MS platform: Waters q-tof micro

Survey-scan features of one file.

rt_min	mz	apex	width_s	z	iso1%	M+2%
7.61	109.102	8.2e3	3	1	8	-
7.61	163.148	7.8e3	3	1	16	-
7.61	165.164	5.5e3	3	1	14	-
7.61	201.164	5.1e3	4	1	19	-
7.61	261.257	3.9e3	3	-	-	-
7.61	81.071	3.8e3	3	-	-	-
7.61	177.164	3.7e3	3	-	-	-
7.61	151.148	3.6e3	3	-	-	-
7.61	133.102	3.5e3	3	1	14	-
7.61	119.086	2.6e3	2	-	-	-
7.61	97.101	2.6e3	3	-	-	-
7.61	569.531	2.4e3	3	-	-	-
7.61	231.211	2.2e3	3	1	16	-
7.61	125.133	2.1e3	3	-	-	-
7.61	221.226	2.1e3	3	-	-	-
7.61	83.085	2.0e3	3	-	-	-
7.61	241.194	1.8e3	1	-	-	-
7.61	159.117	1.6e3	3	-	-	-
7.61	105.070	1.4e3	3	-	-	-
7.62	1141.057	3.6e3	2	-	-	-
7.62	207.211	3.0e3	3	-	-	-
7.62	271.241	2.2e3	4	-	-	-
7.62	1176.000	1.6e3	3	1	101	-
7.62	569.523	1.5e3	4	1	55	-
7.62	607.482	2.7e3	4	1	49	-
7.62	191.180	2.8e3	3	1	22	-
7.63	719.572	3.1e3	3	1	61	20
7.63	714.618	7.8e3	2	1	56	16
7.63	858.764	1.4e3	2	-	-	-
7.64	258.227	1.4e3	1	-	-	-
7.65	663.453	1.0e4	11	1	53	14
7.65	930.789	6.9e3	3	1	65	23
7.65	1009.835	1.7e3	3	-	-	-
7.65	875.709	1.8e3	3	1	62	-
7.66	806.715	1.4e3	1	-	-	-
7.66	856.773	1.8e3	2	1	51	-
7.67	950.800	2.4e3	2	-	-	-
7.67	902.734	1.7e3	5	-	-	-
7.67	549.485	1.7e3	2	-	-	-
7.68	752.710	1.4e3	2	-	-	-
7.68	862.767	4.4e3	6	-	-	-
7.69	928.744	1.4e3	3	-	-	-
7.69	575.503	9.4e3	6	1	50	-
7.69	1034.859	1.7e3	2	-	-	-
7.69	603.535	6.0e3	6	1	52	15
7.69	973.818	1.5e3	2	-	-	-
7.69	1023.874	1.5e3	3	-	-	-
7.69	1001.832	1.4e3	1	-	-	-
7.70	815.653	6.6e3	4	1	66	22
7.70	849.769	5.7e3	5	-	-	-
7.70	577.517	4.1e3	5	-	-	-
7.70	604.532	1.9e3	3	-	-	-
7.70	549.502	1.7e3	2	-	-	-
7.70	824.751	1.6e3	2	-	-	-
7.70	902.718	1.4e3	4	-	-	-
7.70	1156.068	1.3e3	2	-	-	-
7.70	836.755	4.3e3	3	1	26	-
7.70	824.764	1.5e3	3	-	-	-
7.71	972.803	3.0e3	2	-	-	-
7.71	809.734	3.5e3	2	-	-	-
7.71	1000.833	2.7e3	5	-	-	-
7.71	901.808	1.9e3	2	-	-	-
7.71	902.824	1.7e3	3	-	-	-
7.71	998.835	1.6e3	3	-	-	-
7.71	1001.823	1.4e3	2	-	-	-
7.71	773.664	1.1e4	3	1	50	11
7.71	858.753	2.1e3	7	1	74	-
7.71	790.642	1.8e3	2	-	-	-
7.72	790.559	2.2e3	8	-	-	-
7.72	912.786	1.5e3	3	-	-	-
7.72	887.780	9.1e3	6	1	62	27
7.72	867.684	8.3e3	7	1	66	26
7.72	832.742	1.5e3	2	-	-	-
7.72	974.818	7.3e3	3	1	88	-
7.72	970.819	7.2e3	3	1	66	-
7.72	841.669	6.6e3	6	-	-	-
7.72	601.519	3.3e3	5	-	-	-
7.72	863.772	1.7e3	7	-	-	-
7.72	664.596	1.6e3	2	1	46	-
7.72	989.814	1.3e3	1	-	-	-
7.73	996.834	5.1e3	2	1	73	-
7.73	901.796	5.0e3	2	1	25	-
7.73	979.773	2.3e3	6	1	85	30
7.73	669.551	2.1e3	2	1	48	-
7.73	911.789	4.0e3	5	-	-	-
7.73	383.367	2.4e3	2	1	23	-
7.73	977.811	1.5e3	2	-	-	-
7.73	915.811	1.4e3	2	-	-	-
7.74	936.802	1.9e3	7	-	-	-
7.74	842.673	5.1e3	5	1	41	-
7.74	910.785	4.2e3	5	-	-	-
7.74	876.797	1.9e3	3	-	-	-
7.74	953.758	1.0e4	4	1	65	-
7.75	885.775	3.6e3	3	-	-	-
7.75	912.794	1.9e3	3	-	-	-
7.75	989.827	4.1e3	3	1	70	30
7.75	995.738	1.4e3	2	-	-	-
7.75	969.731	6.1e3	3	1	66	34
7.75	884.770	3.9e3	4	-	-	-
7.75	955.763	3.2e3	3	-	-	-
7.75	808.736	1.7e3	1	-	-	-
7.75	816.644	1.4e3	1	-	-	-
7.76	913.797	8.5e3	9	1	65	23
7.76	878.730	1.0e4	8	1	34	-
7.76	943.715	9.7e3	3	1	71	-
7.76	963.813	7.5e3	3	1	70	29
7.76	915.734	1.5e3	4	-	-	-
7.78	937.798	4.3e3	4	1	54	-
7.78	931.751	2.2e3	3	-	-	-
7.78	968.837	1.5e3	4	-	-	-
7.78	901.731	7.5e3	2	1	61	-
7.78	917.698	3.9e3	3	1	62	-
7.78	942.824	3.7e3	3	1	73	-
7.78	813.702	2.8e3	2	-	-	-
7.78	853.719	2.6e3	2	-	-	-
7.78	1000.833	2.3e3	5	-	-	-
7.79	917.707	3.4e3	3	1	71	-
7.79	721.589	3.6e3	2	1	58	-
7.79	752.714	1.7e3	2	1	67	-
7.79	810.746	1.6e3	2	-	-	-
7.79	371.364	3.6e3	3	1	24	-
7.79	954.824	1.4e3	4	-	-	-
7.80	576.509	1.7e3	2	-	-	-
7.80	716.635	6.7e3	3	1	54	24
7.80	787.677	2.4e3	3	-	-	-
7.80	738.565	1.4e3	2	-	-	-
7.80	690.619	7.2e3	2	1	66	15
7.80	757.673	1.9e3	1	1	57	-
7.81	695.573	7.8e3	2	1	58	-
7.81	905.750	2.9e3	3	1	47	-
7.81	1038.873	2.0e3	4	1	31	-
7.81	928.826	2.0e3	2	-	-	-
7.81	731.652	1.9e3	3	1	42	-
7.81	711.546	4.0e3	3	-	-	-
7.81	941.818	2.2e3	4	-	-	-
7.81	453.429	1.9e3	2	-	-	-
7.82	865.727	5.2e3	6	-	-	-
7.82	921.719	2.5e3	5	-	-	-
7.82	1036.866	7.7e3	4	1	78	-
7.82	839.712	6.1e3	3	1	56	-
7.82	979.770	1.4e3	2	-	-	-
7.82	969.716	1.4e3	2	-	-	-
7.83	839.705	5.6e3	5	1	61	-
7.83	855.684	4.9e3	4	1	61	29
7.83	916.817	2.0e3	3	-	-	-
7.83	910.797	1.4e3	3	-	-	-
7.83	814.696	3.0e3	3	1	31	-
7.83	576.515	1.4e3	2	-	-	-
7.84	829.668	3.3e3	4	1	49	20
7.84	891.748	2.5e3	3	-	-	-
7.84	991.842	4.0e3	5	1	79	29
7.84	1060.862	2.6e3	2	1	63	-
7.84	955.773	8.6e3	4	1	66	26
7.84	971.745	7.5e3	6	1	71	32
7.84	886.785	6.4e3	8	-	-	-
7.84	813.696	4.8e3	3	-	-	-
7.84	936.805	1.5e3	2	-	-	-
7.84	908.708	1.5e3	5	-	-	-
7.85	888.791	3.7e3	7	-	-	-
7.85	721.508	3.0e3	1	-	-	-
7.85	1062.880	2.7e3	3	1	51	-
7.85	866.728	2.4e3	7	-	-	-
7.85	850.766	1.3e3	2	-	-	-
7.85	881.699	3.3e3	4	1	73	31
7.85	1013.856	2.9e3	3	-	-	-
7.85	907.718	2.2e3	2	-	-	-
7.85	979.836	2.0e3	2	-	-	-
7.85	880.773	1.7e3	3	-	-	-
7.85	860.769	1.1e4	8	1	74	23
7.85	782.723	5.9e3	3	1	55	14
7.85	975.809	2.0e3	2	-	-	-
7.85	790.570	1.5e3	2	-	-	-
7.85	941.801	1.4e3	1	-	-	-
7.85	962.825	1.4e3	3	-	-	-
7.86	742.649	2.5e3	2	1	47	-
7.86	1032.830	2.3e3	3	1	86	-
7.86	880.765	2.0e3	3	1	84	-
7.86	932.754	1.6e3	3	-	-	-
7.86	889.785	1.5e3	4	-	-	-
7.86	803.651	1.4e3	4	1	52	-
7.86	952.824	1.1e4	5	-	-	-
7.86	1006.810	3.5e3	3	1	81	-
7.86	878.755	1.8e3	1	-	-	-
7.86	1038.886	1.5e3	2	-	-	-
7.87	907.709	1.9e3	2	-	-	-
7.87	998.762	1.5e3	3	1	70	-
7.88	953.828	5.4e3	5	1	55	-
7.88	954.853	2.2e3	2	-	-	-
7.88	790.555	2.1e3	11	-	-	-
7.88	982.789	1.6e3	6	-	-	-
7.88	326.378	1.5e3	16	-	-	-
7.88	933.722	1.4e3	4	-	-	-
7.89	825.685	1.6e3	3	-	-	-
7.89	856.691	1.5e3	3	-	-	-
7.89	997.757	2.3e3	7	-	-	-
7.89	851.703	1.6e3	2	-	-	-
7.89	906.789	1.6e3	2	-	-	-
7.89	977.833	4.6e3	13	-	-	-
7.90	806.758	2.9e3	3	-	-	-
7.90	981.787	2.7e3	3	-	-	-
